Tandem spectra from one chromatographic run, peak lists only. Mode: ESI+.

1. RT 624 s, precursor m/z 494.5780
137.061 : 15, 158.966 : 12, 173.158 : 13, 226.952 : 100, 242.284 : 18, 247.267 : 12, 270.319 : 11, 310.866 : 11, 362.933 : 11, 368.274 : 11,
381.910 : 12, 397.312 : 12, 418.688 : 13, 431.296 : 13, 449.403 : 12, 450.686 : 11, 451.151 : 11, 451.367 : 15, 452.903 : 13, 454.883 : 12,
455.495 : 12, 468.744 : 11, 472.128 : 11, 477.284 : 11, 486.660 : 12, 491.344 : 11, 492.547 : 19, 493.001 : 12

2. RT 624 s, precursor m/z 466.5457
158.966 : 41, 173.134 : 32, 203.103 : 48, 226.948 : 28, 232.231 : 31, 242.289 : 100, 297.349 : 39, 330.819 : 41, 351.009 : 34, 391.093 : 37,
400.811 : 35, 402.007 : 38, 408.678 : 31, 421.352 : 28, 422.226 : 31, 429.327 : 26, 429.413 : 33, 430.907 : 28, 440.524 : 30, 464.303 : 37,
464.376 : 31, 464.874 : 34

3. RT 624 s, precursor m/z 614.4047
227.966 : 7, 242.930 : 7, 269.188 : 7, 302.855 : 7, 308.037 : 7, 308.173 : 12, 320.858 : 8, 340.144 : 9, 358.193 : 7, 430.226 : 7,
458.234 : 10, 479.111 : 8, 481.301 : 8, 498.309 : 39, 499.283 : 19, 499.316 : 16, 501.267 : 8, 515.315 : 9, 541.348 : 7, 542.692 : 7,
582.394 : 8, 596.625 : 7, 603.834 : 7, 611.424 : 100, 611.610 : 7, 611.925 : 98, 612.427 : 56, 614.396 : 13

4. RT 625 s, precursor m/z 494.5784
125.098 : 9, 170.960 : 7, 207.136 : 7, 208.123 : 9, 218.923 : 8, 226.951 : 100, 242.281 : 12, 247.183 : 7, 262.797 : 7, 276.162 : 9,
288.929 : 12, 301.064 : 10, 310.835 : 7, 312.320 : 7, 316.357 : 9, 318.811 : 7, 320.231 : 7, 358.144 : 8, 362.932 : 23, 378.941 : 8,
427.266 : 8, 430.917 : 8, 453.098 : 8, 453.318 : 11, 453.781 : 9, 465.780 : 8, 489.038 : 7, 492.546 : 7

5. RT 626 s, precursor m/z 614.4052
153.116 : 7, 201.092 : 7, 245.116 : 8, 258.127 : 7, 271.158 : 8, 281.092 : 7, 307.193 : 7, 317.278 : 7, 339.131 : 10, 370.160 : 7,
373.129 : 7, 441.235 : 7, 455.297 : 12, 467.276 : 8, 483.284 : 11, 498.312 : 23, 499.277 : 10, 514.305 : 10, 516.307 : 7, 517.289 : 7,
529.175 : 7, 531.177 : 8, 547.310 : 7, 551.635 : 7, 610.665 : 10, 611.420 : 100, 611.924 : 68, 612.429 : 64

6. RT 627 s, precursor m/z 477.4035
156.143 : 29, 181.044 : 32, 216.933 : 34, 243.939 : 25, 253.055 : 22, 256.298 : 28, 270.970 : 30, 297.187 : 30, 342.809 : 29, 363.246 : 24,
364.795 : 23, 393.453 : 23, 404.316 : 25, 430.902 : 26, 457.173 : 24, 459.290 : 26, 461.327 : 23, 474.316 : 23, 474.474 : 35, 474.812 : 32,
475.322 : 100, 477.398 : 52

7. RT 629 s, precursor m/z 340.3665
99.054 : 66, 149.024 : 92, 151.192 : 89, 184.891 : 100, 265.183 : 74, 299.153 : 66, 301.142 : 66, 338.351 : 79

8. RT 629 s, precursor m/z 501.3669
90.976 : 8, 110.007 : 9, 158.959 : 14, 169.200 : 9, 175.203 : 9, 182.896 : 12, 184.886 : 11, 185.904 : 9, 209.137 : 8, 226.950 : 100,
235.057 : 8, 252.892 : 11, 280.284 : 9, 312.322 : 8, 314.353 : 12, 320.860 : 8, 321.869 : 9, 339.846 : 8, 362.934 : 9, 363.928 : 9,
382.167 : 12, 389.842 : 8, 394.864 : 12, 436.219 : 8, 461.332 : 8, 480.493 : 9, 499.361 : 23, 499.541 : 8

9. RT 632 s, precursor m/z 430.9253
73.023 : 4, 90.976 : 6, 137.073 : 4, 146.986 : 4, 158.964 : 20, 184.886 : 4, 217.107 : 4, 226.879 : 4, 226.952 : 100, 227.958 : 3,
294.933 : 6, 297.219 : 3, 311.282 : 5, 317.959 : 3, 320.904 : 4, 359.947 : 4, 362.163 : 5, 362.929 : 16, 371.167 : 4, 388.852 : 5,
390.106 : 4, 394.086 : 4, 396.325 : 4, 428.222 : 4, 428.303 : 5, 428.437 : 3, 429.235 : 7, 429.320 : 4

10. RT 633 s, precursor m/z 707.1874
128.958 : 25, 151.040 : 20, 158.957 : 21, 173.134 : 24, 216.163 : 26, 226.952 : 100, 242.940 : 21, 282.819 : 21, 287.696 : 20, 317.867 : 27,
320.868 : 20, 373.221 : 24, 385.185 : 23, 429.075 : 21, 430.913 : 24, 432.915 : 21, 461.321 : 24, 463.288 : 20, 472.907 : 22, 493.139 : 25,
556.849 : 20, 567.900 : 21, 588.310 : 20, 589.155 : 23, 702.867 : 23, 704.476 : 34, 705.384 : 21, 705.492 : 39

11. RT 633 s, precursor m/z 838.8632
146.116 : 7, 158.964 : 15, 226.951 : 100, 227.955 : 8, 253.880 : 7, 286.883 : 8, 301.212 : 7, 320.858 : 7, 345.035 : 8, 349.080 : 7,
352.909 : 7, 362.925 : 9, 420.882 : 7, 421.340 : 7, 430.916 : 25, 432.903 : 8, 456.838 : 9, 464.175 : 7, 510.796 : 7, 514.789 : 7,
523.213 : 7, 566.887 : 17, 634.294 : 8, 634.884 : 9, 702.798 : 7, 702.855 : 12, 704.783 : 7, 770.840 : 7

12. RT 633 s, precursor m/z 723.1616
147.000 : 35, 226.951 : 100, 240.912 : 38, 242.918 : 68, 252.882 : 37, 291.119 : 31, 327.155 : 34, 371.164 : 36, 373.145 : 40, 379.934 : 38,
430.913 : 43, 432.914 : 32, 442.285 : 32, 493.020 : 34, 524.831 : 33, 556.339 : 34, 584.875 : 39, 587.803 : 39, 622.332 : 31, 634.876 : 32,
654.405 : 32, 656.117 : 38, 658.469 : 44, 659.434 : 31, 685.032 : 31, 719.810 : 54, 721.482 : 77, 721.539 : 35

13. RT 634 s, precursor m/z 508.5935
177.111 : 47, 218.061 : 48, 226.964 : 100, 230.041 : 43, 231.099 : 49, 256.308 : 34, 263.123 : 41, 269.956 : 40, 284.294 : 49, 297.308 : 44,
305.166 : 42, 306.973 : 39, 314.381 : 44, 330.045 : 57, 337.908 : 40, 359.920 : 46, 371.164 : 77, 372.169 : 44, 397.701 : 50, 411.336 : 36,
441.293 : 97, 464.836 : 39, 468.369 : 47, 469.382 : 43, 505.353 : 33, 506.356 : 42, 506.559 : 66

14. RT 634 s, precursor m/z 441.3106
147.079 : 23, 184.888 : 33, 216.904 : 24, 226.950 : 23, 246.070 : 23, 263.927 : 26, 298.238 : 27, 306.892 : 23, 326.878 : 24, 359.146 : 22,
371.158 : 47, 396.440 : 19, 406.215 : 27, 406.416 : 20, 407.733 : 26, 438.504 : 100, 438.746 : 21, 439.151 : 22, 439.504 : 90

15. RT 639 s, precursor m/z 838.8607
68.069 : 10, 158.965 : 25, 174.943 : 9, 221.113 : 9, 226.953 : 100, 227.953 : 28, 248.109 : 11, 362.928 : 24, 392.834 : 11, 427.213 : 11,
430.915 : 12, 432.097 : 10, 498.901 : 22, 522.247 : 9, 528.538 : 11, 561.187 : 9, 566.883 : 33, 567.900 : 10, 610.286 : 8, 634.883 : 29,
661.540 : 10, 702.859 : 35, 707.606 : 8, 770.188 : 10, 770.990 : 10, 797.360 : 9, 835.376 : 15, 836.380 : 10

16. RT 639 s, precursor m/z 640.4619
146.123 : 27, 158.964 : 37, 200.956 : 22, 226.948 : 22, 231.928 : 25, 265.956 : 23, 271.173 : 24, 284.260 : 27, 290.878 : 24, 300.994 : 27,
352.912 : 27, 364.947 : 27, 375.219 : 22, 389.249 : 23, 415.161 : 24, 422.872 : 23, 431.162 : 100, 432.166 : 74, 432.905 : 23, 436.872 : 24,
458.331 : 24, 458.361 : 26, 520.235 : 35, 524.335 : 24, 569.411 : 25, 638.329 : 46, 638.444 : 23, 638.462 : 27

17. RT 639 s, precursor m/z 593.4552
184.892 : 27, 185.080 : 17, 191.145 : 16, 211.058 : 26, 226.953 : 60, 227.953 : 17, 299.160 : 16, 307.227 : 18, 315.161 : 16, 320.862 : 26,
333.114 : 16, 362.933 : 16, 368.828 : 17, 380.243 : 20, 388.849 : 100, 430.246 : 18, 456.839 : 38, 478.514 : 26, 479.340 : 34, 504.343 : 18,
513.538 : 17, 553.451 : 26, 554.453 : 20, 558.348 : 18, 566.896 : 16, 590.370 : 19, 590.440 : 19, 591.385 : 18

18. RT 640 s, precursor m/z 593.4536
138.029 : 43, 158.967 : 39, 183.056 : 27, 226.954 : 72, 252.878 : 40, 282.314 : 26, 294.938 : 33, 320.861 : 59, 362.926 : 34, 366.228 : 51,
379.244 : 71, 388.855 : 50, 426.265 : 26, 441.319 : 27, 449.318 : 31, 450.328 : 38, 456.841 : 100, 458.840 : 27, 459.915 : 29, 494.002 : 28,
511.318 : 26, 519.387 : 27, 553.450 : 50, 562.368 : 28, 589.405 : 44, 590.392 : 33, 591.397 : 29, 591.641 : 30

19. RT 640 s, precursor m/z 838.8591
90.975 : 8, 158.967 : 14, 183.010 : 8, 226.952 : 100, 288.923 : 7, 294.938 : 7, 334.937 : 8, 362.928 : 19, 379.313 : 7, 421.397 : 7,
430.919 : 13, 453.315 : 9, 498.899 : 13, 527.364 : 9, 566.438 : 8, 566.895 : 15, 568.890 : 9, 595.476 : 8, 634.870 : 13, 659.348 : 7,
701.433 : 8, 702.863 : 15, 720.349 : 7, 770.845 : 11, 775.402 : 10, 781.471 : 7, 836.370 : 8, 836.575 : 8

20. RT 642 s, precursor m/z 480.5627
172.120 : 25, 175.950 : 25, 216.928 : 20, 226.953 : 22, 248.019 : 19, 257.308 : 19, 295.000 : 20, 359.682 : 19, 371.160 : 20, 376.852 : 23,
388.863 : 22, 411.362 : 21, 412.126 : 19, 413.214 : 20, 415.380 : 24, 422.889 : 20, 439.130 : 20, 440.366 : 20, 441.172 : 19, 441.296 : 100,
442.352 : 19, 458.942 : 19, 463.014 : 20, 466.523 : 20, 469.248 : 21, 477.308 : 20, 477.365 : 21, 478.537 : 26

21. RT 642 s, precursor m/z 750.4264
158.959 : 12, 180.972 : 7, 226.953 : 11, 252.872 : 7, 301.209 : 8, 330.139 : 7, 398.833 : 7, 430.918 : 10, 455.210 : 7, 457.855 : 9,
461.123 : 7, 480.829 : 7, 534.292 : 6, 536.221 : 7, 550.747 : 7, 608.327 : 6, 631.421 : 7, 654.335 : 7, 686.741 : 7, 693.337 : 11,
705.788 : 7, 709.380 : 100, 710.380 : 30, 711.380 : 55, 711.459 : 6, 712.379 : 37, 746.838 : 21, 747.862 : 9

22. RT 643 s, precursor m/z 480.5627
111.039 : 52, 127.127 : 52, 141.055 : 57, 162.970 : 57, 203.006 : 57, 213.105 : 56, 240.276 : 49, 242.285 : 44, 243.228 : 54, 254.285 : 66,
256.295 : 51, 277.141 : 49, 372.168 : 48, 411.362 : 44, 413.245 : 60, 414.030 : 48, 434.160 : 57, 441.302 : 100, 441.987 : 47, 442.285 : 41,
475.120 : 47, 476.179 : 48, 478.727 : 46

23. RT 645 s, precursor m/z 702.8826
140.065 : 4, 158.963 : 17, 211.062 : 6, 226.951 : 78, 227.955 : 8, 244.982 : 5, 294.941 : 9, 301.212 : 5, 340.111 : 5, 362.931 : 25,
430.915 : 100, 431.915 : 15, 432.847 : 6, 432.912 : 9, 450.729 : 5, 494.564 : 8, 498.900 : 20, 565.146 : 5, 566.886 : 15, 567.433 : 6,
568.900 : 7, 631.476 : 5, 670.468 : 7, 673.450 : 5, 698.996 : 6, 699.500 : 9, 700.476 : 6, 701.380 : 11

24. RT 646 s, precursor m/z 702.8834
99.964 : 5, 135.000 : 5, 158.963 : 23, 176.132 : 4, 202.098 : 5, 226.951 : 42, 249.158 : 5, 250.819 : 5, 294.944 : 12, 303.049 : 5,
357.244 : 6, 362.924 : 30, 392.890 : 6, 419.263 : 5, 429.141 : 5, 430.914 : 100, 431.921 : 7, 432.916 : 5, 449.926 : 5, 458.221 : 5,
498.904 : 18, 499.899 : 5, 566.882 : 21, 634.883 : 9, 635.473 : 9, 669.468 : 5, 699.005 : 7, 699.496 : 6

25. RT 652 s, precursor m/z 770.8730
105.071 : 6, 158.963 : 9, 195.000 : 6, 226.952 : 100, 226.993 : 7, 227.955 : 6, 294.934 : 12, 330.108 : 10, 348.095 : 6, 362.929 : 23,
363.917 : 6, 367.026 : 6, 401.217 : 6, 430.915 : 26, 498.899 : 19, 539.212 : 9, 540.234 : 6, 542.876 : 6, 558.865 : 6, 566.888 : 14,
568.186 : 6, 571.211 : 7, 599.371 : 6, 600.424 : 7, 631.794 : 6, 634.874 : 13, 702.863 : 14, 768.372 : 6

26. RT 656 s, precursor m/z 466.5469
127.972 : 70, 182.015 : 76, 185.084 : 94, 185.897 : 88, 186.030 : 100, 192.916 : 80, 205.060 : 70, 214.248 : 98, 219.094 : 78, 226.948 : 98,
242.283 : 76, 253.877 : 100, 270.320 : 86, 353.262 : 74, 354.812 : 78, 362.936 : 80, 376.200 : 82, 427.207 : 82, 446.775 : 92, 463.306 : 82,
463.385 : 90

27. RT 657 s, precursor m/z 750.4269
158.964 : 2, 226.955 : 4, 241.142 : 1, 332.158 : 2, 334.068 : 2, 339.242 : 1, 456.848 : 2, 494.563 : 1, 498.201 : 1, 521.259 : 2,
551.216 : 3, 650.290 : 2, 653.317 : 5, 654.322 : 2, 693.349 : 7, 694.352 : 3, 695.348 : 4, 696.352 : 2, 708.156 : 1, 709.381 : 100,
710.386 : 37, 710.856 : 1, 711.382 : 52, 712.386 : 17, 713.384 : 5, 714.408 : 2, 747.456 : 1, 747.858 : 2

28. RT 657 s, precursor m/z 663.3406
115.083 : 8, 158.964 : 18, 226.953 : 15, 244.167 : 7, 252.878 : 8, 253.879 : 12, 309.280 : 8, 342.903 : 9, 347.225 : 8, 350.120 : 8,
355.109 : 28, 362.925 : 34, 391.225 : 9, 422.884 : 8, 430.918 : 24, 456.842 : 14, 459.175 : 100, 460.175 : 43, 461.171 : 18, 483.541 : 8,
498.901 : 9, 548.244 : 20, 549.252 : 23, 556.767 : 9, 592.801 : 8, 654.168 : 8, 661.462 : 35, 661.729 : 8

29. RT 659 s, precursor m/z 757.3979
158.966 : 12, 219.158 : 11, 226.950 : 22, 302.803 : 10, 318.162 : 10, 362.925 : 12, 383.040 : 14, 413.216 : 30, 413.270 : 10, 414.207 : 18,
495.212 : 11, 514.261 : 10, 550.198 : 11, 551.206 : 100, 552.204 : 43, 553.204 : 12, 567.197 : 10, 570.405 : 10, 628.278 : 11, 640.271 : 43,
641.278 : 24, 643.262 : 11, 697.370 : 12, 700.706 : 12, 711.117 : 13, 712.384 : 42, 713.386 : 36, 755.354 : 17

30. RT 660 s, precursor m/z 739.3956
158.964 : 5, 226.953 : 12, 230.128 : 3, 362.928 : 6, 430.914 : 5, 431.160 : 3, 469.947 : 5, 498.913 : 3, 515.248 : 5, 533.207 : 9,
534.216 : 6, 535.224 : 100, 536.229 : 32, 537.148 : 3, 537.229 : 9, 566.895 : 3, 607.298 : 6, 610.302 : 3, 624.296 : 30, 624.368 : 4,
625.299 : 21, 626.309 : 6, 637.328 : 4, 655.298 : 4, 656.290 : 4, 735.501 : 4, 736.507 : 6, 737.490 : 4

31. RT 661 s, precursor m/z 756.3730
226.954 : 10, 314.134 : 3, 332.135 : 3, 361.192 : 5, 362.923 : 5, 420.888 : 3, 430.911 : 5, 494.567 : 3, 524.812 : 3, 549.196 : 3,
551.111 : 3, 551.200 : 100, 552.202 : 42, 552.298 : 3, 553.204 : 17, 554.209 : 3, 556.750 : 3, 640.274 : 41, 641.273 : 19, 642.281 : 8,
643.266 : 3, 656.284 : 3, 657.285 : 3, 695.354 : 5, 711.383 : 45, 712.383 : 58, 713.383 : 15, 714.389 : 5

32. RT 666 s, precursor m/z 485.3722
155.063 : 56, 216.923 : 64, 220.088 : 89, 226.948 : 52, 227.954 : 62, 229.094 : 64, 257.300 : 48, 336.936 : 48, 352.914 : 62, 419.227 : 53,
420.883 : 52, 422.653 : 78, 441.293 : 59, 442.972 : 49, 443.324 : 53, 481.556 : 55, 482.306 : 66, 482.446 : 55, 482.534 : 68, 482.875 : 53,
483.288 : 66, 483.391 : 51, 483.534 : 100, 483.588 : 63

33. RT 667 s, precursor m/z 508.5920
138.046 : 71, 165.157 : 74, 203.106 : 67, 206.186 : 80, 209.186 : 74, 226.949 : 79, 256.267 : 64, 256.302 : 71, 284.340 : 75, 293.102 : 66,
306.900 : 59, 318.879 : 66, 336.808 : 59, 337.089 : 79, 363.774 : 61, 371.165 : 69, 373.306 : 59, 376.172 : 62, 434.476 : 69, 465.333 : 66,
467.344 : 69, 468.343 : 67, 469.339 : 100, 470.318 : 66, 483.119 : 62, 497.782 : 79, 505.546 : 90, 506.549 : 67

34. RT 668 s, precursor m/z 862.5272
129.053 : 10, 144.930 : 7, 146.119 : 100, 147.123 : 8, 147.894 : 9, 149.136 : 9, 158.964 : 19, 159.963 : 8, 216.929 : 7, 226.951 : 34,
243.946 : 8, 273.183 : 7, 298.156 : 7, 320.873 : 8, 379.026 : 9, 385.184 : 7, 407.207 : 8, 456.845 : 12, 481.554 : 8, 485.229 : 9,
572.669 : 8, 609.264 : 7, 627.266 : 9, 634.895 : 11, 660.795 : 12, 711.376 : 8, 828.598 : 7, 859.551 : 11

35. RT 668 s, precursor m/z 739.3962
158.962 : 1, 226.952 : 9, 333.147 : 2, 362.929 : 3, 395.181 : 2, 430.912 : 3, 514.251 : 2, 515.264 : 1, 516.260 : 1, 519.237 : 1,
533.208 : 4, 534.213 : 4, 535.225 : 100, 536.228 : 40, 537.231 : 6, 538.229 : 2, 607.299 : 7, 608.306 : 1, 609.272 : 3, 610.277 : 2,
624.299 : 46, 625.300 : 17, 626.308 : 3, 636.320 : 2, 639.290 : 2, 640.295 : 2, 736.497 : 3, 737.365 : 2

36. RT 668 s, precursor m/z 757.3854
180.111 : 4, 226.951 : 4, 229.091 : 4, 284.821 : 4, 314.129 : 7, 332.133 : 6, 336.917 : 4, 339.168 : 4, 402.802 : 4, 411.189 : 4,
463.313 : 4, 550.193 : 4, 550.793 : 4, 551.199 : 100, 552.203 : 43, 553.200 : 18, 554.200 : 7, 557.227 : 4, 640.273 : 38, 641.278 : 37,
642.277 : 17, 643.277 : 9, 670.470 : 4, 673.281 : 6, 712.381 : 24, 713.385 : 16, 714.401 : 4, 755.353 : 14

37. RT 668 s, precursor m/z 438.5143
186.219 : 58, 186.894 : 57, 198.234 : 55, 214.253 : 100, 252.970 : 46, 270.774 : 62, 321.882 : 63, 322.864 : 62, 357.161 : 47, 369.735 : 51,
371.164 : 99, 372.158 : 32, 374.137 : 47, 400.393 : 51, 406.224 : 65, 429.817 : 50, 436.378 : 46

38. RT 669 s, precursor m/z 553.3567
158.966 : 8, 226.247 : 6, 226.948 : 12, 243.119 : 4, 247.133 : 4, 277.174 : 4, 296.708 : 4, 299.253 : 4, 310.978 : 5, 421.054 : 6,
441.219 : 8, 442.207 : 4, 485.342 : 5, 496.725 : 4, 497.279 : 100, 498.282 : 30, 498.362 : 4, 499.285 : 9, 508.552 : 14, 550.186 : 4,
550.384 : 5, 550.466 : 5, 550.623 : 28, 550.910 : 5, 551.346 : 4, 551.386 : 11, 551.628 : 16, 551.828 : 5

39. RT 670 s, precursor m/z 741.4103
226.954 : 4, 362.934 : 2, 377.212 : 1, 431.155 : 2, 498.898 : 1, 519.237 : 1, 533.211 : 6, 534.215 : 6, 535.226 : 100, 536.229 : 39,
537.232 : 9, 538.238 : 2, 566.893 : 2, 607.296 : 4, 608.305 : 1, 608.883 : 1, 609.282 : 3, 624.302 : 36, 624.405 : 1, 625.306 : 22,
626.304 : 6, 627.348 : 2, 634.327 : 2, 635.312 : 2, 639.278 : 2, 640.294 : 1, 737.462 : 1, 739.377 : 7

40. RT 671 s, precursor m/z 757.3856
158.960 : 5, 226.950 : 10, 411.198 : 5, 430.938 : 7, 488.867 : 5, 497.198 : 5, 514.256 : 7, 523.232 : 5, 551.202 : 100, 552.203 : 54,
553.201 : 19, 554.190 : 11, 554.230 : 7, 607.808 : 6, 621.475 : 5, 640.274 : 43, 641.281 : 16, 642.285 : 8, 658.262 : 5, 673.294 : 5,
697.377 : 9, 711.383 : 6, 712.385 : 35, 713.388 : 14, 714.388 : 7, 728.004 : 5, 729.487 : 5, 755.362 : 5

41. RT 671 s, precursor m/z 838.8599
90.977 : 9, 122.097 : 17, 124.088 : 8, 158.965 : 18, 159.982 : 8, 174.152 : 8, 226.953 : 100, 227.000 : 11, 229.131 : 9, 322.236 : 8,
326.182 : 9, 362.925 : 12, 411.166 : 10, 414.141 : 8, 430.922 : 15, 456.835 : 8, 498.895 : 17, 551.309 : 8, 562.964 : 8, 566.891 : 42,
634.884 : 14, 677.419 : 9, 680.821 : 10, 702.872 : 19, 714.328 : 10, 724.534 : 8, 770.853 : 10, 837.349 : 9

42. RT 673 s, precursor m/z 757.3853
158.965 : 3, 226.951 : 13, 315.133 : 3, 336.928 : 3, 430.916 : 3, 461.327 : 2, 498.920 : 3, 499.245 : 2, 514.246 : 4, 549.183 : 3,
551.200 : 100, 552.205 : 51, 553.205 : 14, 554.200 : 8, 558.310 : 5, 589.320 : 2, 618.308 : 3, 621.464 : 3, 625.241 : 2, 639.275 : 2,
640.273 : 39, 641.279 : 21, 642.285 : 9, 668.960 : 3, 712.384 : 14, 713.386 : 10, 714.380 : 3, 755.353 : 7

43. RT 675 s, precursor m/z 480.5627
156.944 : 76, 214.991 : 84, 226.953 : 98, 228.266 : 71, 242.282 : 69, 256.298 : 91, 257.319 : 100, 265.180 : 67, 303.194 : 73, 321.353 : 65,
328.084 : 93, 347.189 : 65, 350.367 : 65, 415.197 : 65, 423.671 : 84, 440.294 : 67, 443.071 : 98, 456.161 : 82, 463.291 : 65, 477.318 : 65

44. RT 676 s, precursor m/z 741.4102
160.117 : 2, 226.952 : 7, 363.693 : 1, 363.924 : 2, 430.911 : 4, 431.154 : 2, 472.923 : 2, 493.372 : 2, 519.225 : 2, 533.207 : 9,
533.277 : 2, 534.207 : 9, 535.222 : 100, 536.227 : 38, 537.229 : 11, 538.244 : 1, 540.891 : 2, 551.210 : 2, 607.291 : 4, 608.294 : 3,
609.273 : 3, 623.292 : 2, 624.297 : 32, 625.302 : 23, 626.307 : 5, 739.366 : 2, 739.493 : 2, 739.600 : 2

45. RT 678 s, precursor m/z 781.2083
146.111 : 48, 158.964 : 46, 223.061 : 43, 223.086 : 44, 226.953 : 100, 242.933 : 51, 249.151 : 46, 299.160 : 48, 300.073 : 59, 302.183 : 43,
320.865 : 42, 357.071 : 42, 362.922 : 51, 378.898 : 45, 388.860 : 46, 431.936 : 52, 436.939 : 51, 447.106 : 51, 467.305 : 52, 494.421 : 56,
498.890 : 83, 535.225 : 46, 575.334 : 45, 623.275 : 47, 642.651 : 44, 663.390 : 56, 777.571 : 69, 779.535 : 53

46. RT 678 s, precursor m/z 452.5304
212.109 : 80, 216.925 : 76, 222.120 : 66, 259.020 : 63, 294.934 : 63, 314.971 : 61, 381.313 : 71, 409.089 : 71, 413.391 : 63, 431.382 : 61,
450.509 : 100

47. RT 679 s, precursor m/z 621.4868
138.036 : 57, 158.963 : 100, 198.048 : 78, 211.058 : 60, 226.952 : 66, 253.108 : 53, 297.130 : 42, 340.355 : 57, 341.357 : 44, 379.241 : 66,
407.270 : 71, 430.919 : 78, 477.358 : 58, 483.307 : 43, 488.773 : 52, 492.552 : 43, 515.259 : 56, 533.389 : 43, 553.364 : 45, 553.425 : 46,
603.447 : 66, 603.477 : 57, 604.459 : 62, 618.382 : 51, 618.421 : 53, 619.370 : 42, 619.417 : 72, 619.538 : 68

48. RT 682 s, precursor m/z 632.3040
50.903 : 8, 105.073 : 10, 158.965 : 47, 216.927 : 8, 226.949 : 80, 272.194 : 9, 278.209 : 9, 294.934 : 15, 312.327 : 8, 313.059 : 10,
328.250 : 8, 338.343 : 8, 355.212 : 10, 362.925 : 100, 364.921 : 9, 430.914 : 46, 432.909 : 12, 443.197 : 9, 459.325 : 10, 468.356 : 10,
498.902 : 16, 505.085 : 10, 515.283 : 9, 566.930 : 10, 609.082 : 10, 628.449 : 11, 629.453 : 26, 629.510 : 12

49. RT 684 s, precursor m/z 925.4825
158.963 : 34, 216.919 : 36, 226.949 : 100, 227.954 : 32, 289.217 : 25, 294.938 : 37, 345.235 : 20, 379.910 : 20, 424.278 : 20, 430.918 : 33,
494.581 : 23, 496.593 : 20, 498.897 : 23, 522.607 : 21, 537.231 : 34, 555.245 : 22, 566.888 : 49, 613.245 : 20, 621.464 : 29, 645.283 : 20,
706.756 : 20, 771.488 : 27, 838.337 : 20, 910.549 : 20, 922.004 : 25, 923.434 : 23, 923.474 : 22, 923.566 : 57

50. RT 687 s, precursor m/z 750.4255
133.985 : 6, 158.966 : 10, 174.940 : 6, 226.951 : 31, 270.107 : 6, 319.185 : 6, 345.194 : 6, 362.933 : 12, 438.509 : 8, 456.842 : 6,
495.578 : 6, 531.301 : 7, 548.251 : 7, 549.184 : 21, 562.273 : 6, 633.404 : 7, 682.471 : 7, 702.872 : 9, 709.165 : 8, 709.381 : 100,
710.381 : 47, 711.382 : 55, 712.379 : 16, 712.895 : 7, 713.390 : 7, 714.398 : 7, 746.851 : 20, 750.421 : 8

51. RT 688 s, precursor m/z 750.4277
51.056 : 6, 147.121 : 6, 158.962 : 6, 226.950 : 31, 285.144 : 6, 316.212 : 8, 338.992 : 6, 352.289 : 6, 362.929 : 6, 426.305 : 6,
430.929 : 11, 446.876 : 8, 447.910 : 7, 456.835 : 7, 460.115 : 7, 550.185 : 9, 634.872 : 8, 648.686 : 6, 693.352 : 9, 694.354 : 10,
709.380 : 100, 709.612 : 6, 710.384 : 54, 711.381 : 46, 712.377 : 10, 746.845 : 9, 747.842 : 14, 748.632 : 7

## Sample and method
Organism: Cyanobacteria
Acquired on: maXis
Preparation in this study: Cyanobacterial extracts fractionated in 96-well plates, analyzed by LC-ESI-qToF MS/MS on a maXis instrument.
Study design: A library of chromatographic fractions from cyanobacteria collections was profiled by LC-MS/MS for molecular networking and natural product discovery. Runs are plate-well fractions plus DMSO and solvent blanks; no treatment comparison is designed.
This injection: method: LC-ESI-qToF MS/MS, maXis
Data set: Cyanobacteria
